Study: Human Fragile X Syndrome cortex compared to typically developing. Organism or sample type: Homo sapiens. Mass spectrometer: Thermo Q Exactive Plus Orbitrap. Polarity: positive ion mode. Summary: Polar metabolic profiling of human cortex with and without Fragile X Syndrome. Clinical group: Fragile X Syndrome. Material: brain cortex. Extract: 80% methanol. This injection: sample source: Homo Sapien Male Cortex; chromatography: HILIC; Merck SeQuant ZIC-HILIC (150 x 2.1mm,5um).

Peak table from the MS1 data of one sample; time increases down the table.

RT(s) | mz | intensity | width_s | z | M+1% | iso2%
189 | 94.065 | 2.1e5 | 22 | - | - | -
189 | 130.086 | 1.9e5 | 84 | - | - | -
189 | 409.271 | 1.7e5 | 9 | - | - | -
189 | 292.300 | 1.7e5 | 14 | - | - | -
189 | 264.268 | 1.5e5 | 22 | - | - | -
189 | 200.143 | 1.4e5 | 9 | - | - | -
189 | 140.011 | 1.3e5 | 46 | - | - | -
189 | 101.108 | 1.2e5 | 24 | - | - | -
189 | 129.139 | 1.1e5 | 9 | - | - | -
189 | 153.139 | 1.1e5 | 30 | - | - | -
189 | 206.067 | 1.0e5 | 35 | - | - | -
189 | 97.040 | 9.7e4 | 16 | - | - | -
189 | 232.169 | 8.4e4 | 114 | - | - | -
189 | 170.093 | 6.9e4 | 19 | - | - | -
189 | 234.185 | 5.9e4 | 78 | - | - | -
190 | 141.091 | 7.3e4 | 43 | - | - | -
192 | 284.331 | 4.4e5 | 87 | - | - | -
192 | 98.072 | 2.3e5 | 10 | - | - | -
192 | 112.087 | 1.7e5 | 16 | - | - | -
192 | 153.091 | 7.0e4 | 36 | - | - | -
192 | 217.106 | 6.9e4 | 13 | - | - | -
192 | 232.083 | 6.7e4 | 27 | - | - | -
192 | 166.097 | 6.4e4 | 23 | - | - | -
192 | 144.927 | 6.2e4 | 64 | - | - | -
192 | 133.086 | 6.1e4 | 22 | - | - | -
192 | 253.216 | 5.7e4 | 10 | - | - | -
192 | 326.378 | 5.7e4 | 7 | - | - | -
192 | 171.121 | 5.5e4 | 23 | - | - | -
192 | 273.144 | 5.3e4 | 16 | - | - | -
192 | 154.072 | 5.1e4 | 7 | - | - | -
192 | 174.112 | 5.0e4 | 10 | - | - | -
193 | 172.097 | 3.3e5 | 56 | - | - | -
193 | 152.107 | 7.5e4 | 29 | - | - | -
193 | 304.186 | 4.5e4 | 9 | - | - | -
193 | 461.180 | 4.1e4 | 12 | - | - | -
195 | 281.149 | 2.5e5 | 55 | 1 | 23 | -
195 | 247.107 | 9.5e4 | 54 | - | - | -
195 | 167.093 | 9.5e4 | 9 | - | - | -
195 | 185.128 | 6.8e4 | 64 | - | - | -
195 | 145.097 | 5.9e4 | 41 | - | - | -
196 | 246.170 | 5.6e5 | 54 | - | - | -
196 | 223.108 | 4.0e5 | 83 | 1 | 13 | -
196 | 231.080 | 2.6e5 | 48 | - | - | -
196 | 102.055 | 9.1e4 | 74 | - | - | -
196 | 125.096 | 6.3e4 | 26 | - | - | -
196 | 251.090 | 6.0e4 | 17 | - | - | -
196 | 103.039 | 3.8e4 | 12 | - | - | -
196 | 141.102 | 3.8e4 | 9 | - | - | -
198 | 249.090 | 5.1e5 | 61 | - | - | -
198 | 176.038 | 1.8e5 | 36 | - | - | -
198 | 85.011 | 1.2e5 | 32 | - | - | -
198 | 285.334 | 8.9e4 | 80 | - | - | -
198 | 154.086 | 7.0e4 | 23 | - | - | -
198 | 131.016 | 6.2e4 | 14 | - | - | -
198 | 185.092 | 5.8e4 | 26 | - | - | -
198 | 163.075 | 5.3e4 | 42 | - | - | -
198 | 191.092 | 4.3e4 | 20 | - | - | -
199 | 212.103 | 1.3e5 | 14 | - | - | -
199 | 128.954 | 1.2e5 | 88 | - | - | -
199 | 186.076 | 6.4e4 | 57 | - | - | -
199 | 134.071 | 4.0e4 | 13 | - | - | -
201 | 74.072 | 3.7e5 | 6 | - | - | -
201 | 156.158 | 2.4e5 | 9 | - | - | -
201 | 114.128 | 2.3e5 | 7 | - | - | -
201 | 73.077 | 2.0e5 | 7 | - | - | -
201 | 137.107 | 1.9e5 | 9 | - | - | -
201 | 85.077 | 1.5e5 | 9 | - | - | -
201 | 192.138 | 1.5e5 | 55 | - | - | -
201 | 99.092 | 1.4e5 | 9 | - | - | -
201 | 124.112 | 8.9e4 | 71 | - | - | -
201 | 156.138 | 8.2e4 | 90 | - | - | -
201 | 123.092 | 6.4e4 | 51 | - | - | -
201 | 140.082 | 6.3e4 | 78 | - | - | -
201 | 126.055 | 5.6e4 | 49 | - | - | -
201 | 103.055 | 5.3e4 | 35 | - | - | -
201 | 129.066 | 5.2e4 | 23 | - | - | -
201 | 114.037 | 4.8e4 | 23 | - | - | -
201 | 171.142 | 3.3e4 | 17 | - | - | -
202 | 102.038 | 1.9e5 | 20 | - | - | -
202 | 244.154 | 1.2e5 | 56 | - | - | -
202 | 255.131 | 1.0e5 | 62 | - | - | -
202 | 101.116 | 5.8e4 | 36 | - | - | -
202 | 121.084 | 4.8e4 | 23 | - | - | -
202 | 187.097 | 4.3e4 | 13 | - | - | -
204 | 558.560 | 4.6e5 | 9 | 1 | 44 | -
204 | 243.185 | 2.4e5 | 10 | - | - | -
204 | 158.118 | 7.1e4 | 22 | - | - | -
204 | 149.046 | 5.5e4 | 16 | - | - | -
204 | 136.112 | 5.3e4 | 32 | - | - | -
204 | 188.092 | 4.8e4 | 9 | - | - | -
204 | 229.235 | 4.2e4 | 17 | - | - | -
204 | 280.263 | 4.1e4 | 25 | - | - | -
204 | 206.154 | 3.9e4 | 10 | - | - | -
204 | 228.196 | 3.8e4 | 25 | - | - | -
205 | 89.079 | 1.8e5 | 345 | - | - | -
205 | 232.027 | 5.6e4 | 16 | - | - | -
205 | 198.185 | 5.5e4 | 36 | - | - | -
205 | 152.054 | 5.5e4 | 28 | - | - | -
205 | 155.118 | 3.6e4 | 15 | - | - | -
206 | 118.091 | 4.4e4 | 20 | - | - | -
